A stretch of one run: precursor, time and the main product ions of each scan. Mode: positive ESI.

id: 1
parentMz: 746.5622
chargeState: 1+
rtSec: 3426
mz: [605.650,184.026,604.686,603.660,184.924]
rel_int: [999,816,283,111,47]

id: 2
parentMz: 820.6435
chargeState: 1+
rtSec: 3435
mz: [183.983,679.663,761.615,762.670,637.596]
rel_int: [999,361,179,55,42]

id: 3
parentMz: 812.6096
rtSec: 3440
mz: [184.030,185.045,752.651,627.669,605.718,186.053,207.977,725.665,753.656,751.671,628.721]
rel_int: [999,208,128,111,37,37,36,36,34,26,21]

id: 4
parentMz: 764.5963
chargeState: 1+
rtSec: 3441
mz: [184.073,185.077,186.078,187.081,125.000,127.004]
rel_int: [999,423,411,86,79,25]

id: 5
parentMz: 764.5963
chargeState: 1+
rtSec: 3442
mz: [184.022,185.998,185.024,187.005,705.601,746.674,378.413,404.403,623.744,387.358,187.990]
rel_int: [999,519,457,139,79,61,60,56,53,33,27]

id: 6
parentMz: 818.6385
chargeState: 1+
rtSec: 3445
mz: [760.675,183.996,759.625,633.745,677.571,775.617,758.671,720.609,504.464,505.512,635.695,184.973,800.798,774.569,552.505]
rel_int: [999,607,453,407,231,71,65,40,40,39,38,31,28,25,21]

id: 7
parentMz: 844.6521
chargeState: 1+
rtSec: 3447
mz: [786.758,659.753,785.685,703.705,184.038,784.782,826.706,658.822,661.678,588.351,657.716,184.970]
rel_int: [999,874,428,407,324,115,95,58,40,39,35,21]

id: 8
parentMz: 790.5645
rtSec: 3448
mz: [184.074,649.517,185.077,186.078,164.008,120.966,627.535,341.306,125.000,187.081]
rel_int: [999,338,317,247,138,111,84,52,41,35]

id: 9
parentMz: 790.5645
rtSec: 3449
mz: [649.600,747.555,183.981,731.598,184.984,605.621,185.986,667.585,650.221,506.396,627.534]
rel_int: [999,974,636,288,213,205,155,64,33,21,20]

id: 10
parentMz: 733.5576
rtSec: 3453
mz: [184.030,592.661,184.965,715.721,591.665]
rel_int: [999,410,109,35,28]

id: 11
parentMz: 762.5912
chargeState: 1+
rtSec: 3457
mz: [184.005,185.003,186.067]
rel_int: [999,257,103]

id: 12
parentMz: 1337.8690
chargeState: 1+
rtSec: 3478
mz: [971.898,1320.072,955.077,1135.045,972.846,786.860,1133.971,1116.907,630.930,761.372,1175.959,808.842,973.923,726.809,809.578,785.638,1133.160,1198.562,552.447,858.472,851.862,994.729,787.785,1014.138,1277.374,562.414,969.966,768.811,1228.895,604.567,1291.909,366.107,1055.717,1007.835,799.306,1064.080]
rel_int: [999,568,483,346,339,338,269,222,149,144,143,130,112,110,110,104,103,96,94,87,83,76,75,74,73,70,68,64,59,54,53,50,49,45,41,41]

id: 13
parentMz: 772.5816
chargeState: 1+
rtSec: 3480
mz: [183.977,631.643,630.647,629.610,713.581,729.642,712.571,603.652,184.954]
rel_int: [999,556,130,54,51,50,47,42,34]

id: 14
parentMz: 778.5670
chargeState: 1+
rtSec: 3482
mz: [393.310,392.330,390.300,394.302,760.641,386.310,385.322,389.334,387.306,759.660,637.619,294.314,391.385]
rel_int: [999,773,489,436,363,333,203,197,194,147,40,24,21]

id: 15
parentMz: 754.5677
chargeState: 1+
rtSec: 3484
mz: [365.318,364.322,366.300,390.367,391.360,736.675,389.358,613.654,711.603,695.601,735.730,266.282,392.349,694.662]
rel_int: [999,759,482,475,340,274,218,195,184,166,45,30,29,26]

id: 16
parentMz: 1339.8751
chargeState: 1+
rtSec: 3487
mz: [760.712,631.739,787.184,1118.303,810.787,1078.984,954.547,877.703,786.413,1197.424,783.800,1122.203,1323.395,874.644,956.715,828.056,649.952,393.389,751.736,972.799,1322.161,788.049,1145.733,1176.967,1240.118,1057.351,785.756,297.255,1136.990,838.960,1134.969,639.744,814.628,607.766,822.640,732.333]
rel_int: [999,404,330,289,258,254,223,208,198,197,186,171,168,168,166,155,151,131,124,121,120,111,104,93,93,79,77,66,65,60,60,59,56,53,41,39]

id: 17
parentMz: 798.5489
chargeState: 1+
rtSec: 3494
mz: [184.074,755.499,657.521,164.009,487.222,120.966,307.300,675.533,125.000,145.998,635.540,445.270]
rel_int: [999,235,232,124,100,83,62,34,28,23,23,22]

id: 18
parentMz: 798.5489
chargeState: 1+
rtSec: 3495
mz: [755.620,657.692,184.036,739.619,675.683,656.727,414.358,505.357,487.349,738.677]
rel_int: [999,227,161,99,97,59,50,32,24,21]

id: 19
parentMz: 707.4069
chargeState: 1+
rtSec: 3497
mz: [184.036,351.411,690.341,322.066,333.397,184.962,688.923,566.701]
rel_int: [999,809,444,256,193,78,41,23]

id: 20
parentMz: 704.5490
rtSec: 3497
mz: [184.073,340.293,341.296,339.289,704.555,365.264,185.077,314.278]
rel_int: [999,257,168,151,37,35,35,21]

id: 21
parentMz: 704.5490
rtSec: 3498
mz: [365.301,364.327,366.300,686.669,340.343,339.331,341.345,184.033,391.336,390.329,685.673,392.341,314.338,563.683]
rel_int: [999,679,503,291,252,158,146,124,124,80,78,73,23,21]

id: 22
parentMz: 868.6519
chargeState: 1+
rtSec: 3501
mz: [184.073,685.416,504.346,683.600,146.982,207.998,603.542,674.711,784.671,600.502,790.389,613.739,107.927,112.919,270.719,353.657,238.855,336.895,222.883,164.969,353.301]
rel_int: [999,447,166,119,74,65,43,41,38,37,37,37,36,36,34,34,33,33,32,29,27]

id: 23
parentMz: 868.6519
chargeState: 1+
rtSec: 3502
mz: [683.744,810.759,809.623,685.649,808.717,850.693,504.514,586.527,682.867,727.781,851.862,783.743,825.823,184.109,478.493,860.661,684.666,763.480]
rel_int: [999,455,185,138,117,112,83,64,58,54,51,51,48,43,28,26,25,22]

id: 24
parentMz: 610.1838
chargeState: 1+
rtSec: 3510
mz: [355.070,221.085,285.010,281.051,299.062,149.045,400.985,239.095,415.037,266.999,418.995,344.977,167.055,489.056,225.043,147.066,326.966]
rel_int: [999,304,251,181,164,154,148,116,106,72,54,43,28,27,24,24,21]

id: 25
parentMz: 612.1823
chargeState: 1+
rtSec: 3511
mz: [357.068,355.070,356.071,221.084,149.045,285.010,287.007,402.982,281.051,299.062,239.095,223.081,417.035,283.048,301.060,286.010,222.085,282.052,300.062,420.994,401.985,266.999,400.984,241.092,151.042,240.096,416.039,268.996,415.036,491.054,346.974,268.000,147.066,167.055,419.995,344.977]
rel_int: [999,675,460,373,246,241,207,176,172,154,142,129,125,118,117,111,100,85,76,76,66,66,62,55,51,49,48,43,41,38,35,35,34,33,30,27]

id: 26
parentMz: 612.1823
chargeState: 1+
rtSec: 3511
mz: [357.090,355.111,356.102,579.207,595.111,373.137,221.078,281.066,283.052,223.045,371.136,372.188]
rel_int: [999,592,379,74,49,44,44,36,36,24,23,20]

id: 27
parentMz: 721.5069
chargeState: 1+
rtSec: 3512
mz: [184.015,580.727,185.053,703.843,597.694,704.809,663.715,702.759,580.071,578.642,606.594,186.131,661.955]
rel_int: [999,434,177,143,90,89,87,81,64,43,34,30,23]

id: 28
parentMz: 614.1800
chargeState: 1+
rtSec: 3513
mz: [357.068,359.066,358.068,356.071,221.085,287.007,223.081,355.071,149.045,283.049,301.059,404.982,222.085,285.010,402.983,286.010,151.042,239.095,241.092,403.983,417.035,300.062,288.007,282.052,281.051,419.032,268.996,299.062,418.034,285.046,284.050,150.044,289.005,224.083,302.059,422.991]
rel_int: [999,548,487,299,253,252,231,217,210,183,171,141,131,116,112,109,105,94,90,88,84,77,77,76,75,75,69,69,63,56,56,53,52,51,48,46]

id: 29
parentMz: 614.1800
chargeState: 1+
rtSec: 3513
mz: [357.126,359.125,358.134,356.164,355.136,581.244,597.318,283.082,373.157,223.113,375.124,221.101,374.167,580.323,284.059]
rel_int: [999,580,506,288,182,87,49,45,41,33,33,24,22,22,20]

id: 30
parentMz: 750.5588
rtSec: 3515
mz: [184.073,707.498,164.008,185.077,587.539,120.966,186.078,146.982,387.289,609.520,626.529,441.235,361.275,495.231,604.544,267.730,206.809,141.124,320.352,642.618,196.105,217.214,113.121]
rel_int: [999,507,287,256,195,121,106,103,102,97,83,75,71,49,45,36,34,34,33,30,29,28,28]

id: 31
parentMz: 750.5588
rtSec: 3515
mz: [707.635,184.064,625.646,626.691,390.357,364.367,663.563,392.372,387.337,732.667,185.053,412.336,609.713,361.415,359.325,587.797,459.511,186.106,164.026,604.697,627.624,441.256,652.768,365.387,603.699,266.325,733.743]
rel_int: [999,719,592,474,441,437,264,211,206,181,162,150,146,59,52,38,37,36,33,31,31,30,29,25,25,22,21]

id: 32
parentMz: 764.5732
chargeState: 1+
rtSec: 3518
mz: [102.128,184.073,185.077,186.078,264.268,387.289,236.237]
rel_int: [999,364,127,117,107,56,29]

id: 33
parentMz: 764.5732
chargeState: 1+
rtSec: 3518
mz: [378.290,184.011,584.659,184.991,185.986,387.285,746.628,264.194,602.647,664.575,665.534,579.598,663.612,586.590,392.423,236.282,186.979,623.667,406.343,641.602,280.330,379.131,404.380,523.485]
rel_int: [999,833,527,449,332,266,163,160,130,123,109,91,86,73,49,47,44,39,29,29,26,22,22,21]

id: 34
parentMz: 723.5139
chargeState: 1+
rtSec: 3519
mz: [599.560,664.557,663.627,705.932,577.653,608.601,184.054]
rel_int: [999,559,121,55,40,33,26]

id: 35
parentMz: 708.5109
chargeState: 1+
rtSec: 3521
mz: [552.333,608.396,496.269,551.329,495.268,664.460,607.396,184.073,440.206]
rel_int: [999,682,522,301,242,160,118,45,35]

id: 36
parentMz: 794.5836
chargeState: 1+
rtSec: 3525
mz: [184.032,653.667,663.562,735.645,652.655,734.660,750.624]
rel_int: [999,832,104,39,25,24,20]

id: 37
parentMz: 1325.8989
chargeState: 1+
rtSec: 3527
mz: [663.578,607.514,495.370,551.433,439.357,383.233,327.180]
rel_int: [999,359,308,255,78,25,24]

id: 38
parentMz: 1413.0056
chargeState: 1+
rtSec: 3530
mz: [1046.917,1383.472,1210.124,757.732,606.574,818.725,743.896,957.288,845.753,859.839,786.594,654.490,1395.203,848.789,735.477,1212.052]
rel_int: [999,760,568,506,443,443,385,374,364,358,307,289,224,198,136,120]

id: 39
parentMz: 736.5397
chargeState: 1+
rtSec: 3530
mz: [184.073,185.077,295.319,186.078,294.315,296.322,125.000]
rel_int: [999,257,140,108,105,33,31]

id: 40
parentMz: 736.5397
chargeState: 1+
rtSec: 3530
mz: [184.043,663.604,295.346,185.032,294.359,186.014,607.612]
rel_int: [999,272,242,238,231,81,26]

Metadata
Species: Homo sapiens
Mass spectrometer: LTQ Orbitrap Velos
This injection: treatment: icMERS-CoV infection; time: 36 h; material: primary lung fibroblasts; method: lipidomics LC-MS/MS, positive mode, HSS T3, LTQ Orbitrap Velos
Dataset: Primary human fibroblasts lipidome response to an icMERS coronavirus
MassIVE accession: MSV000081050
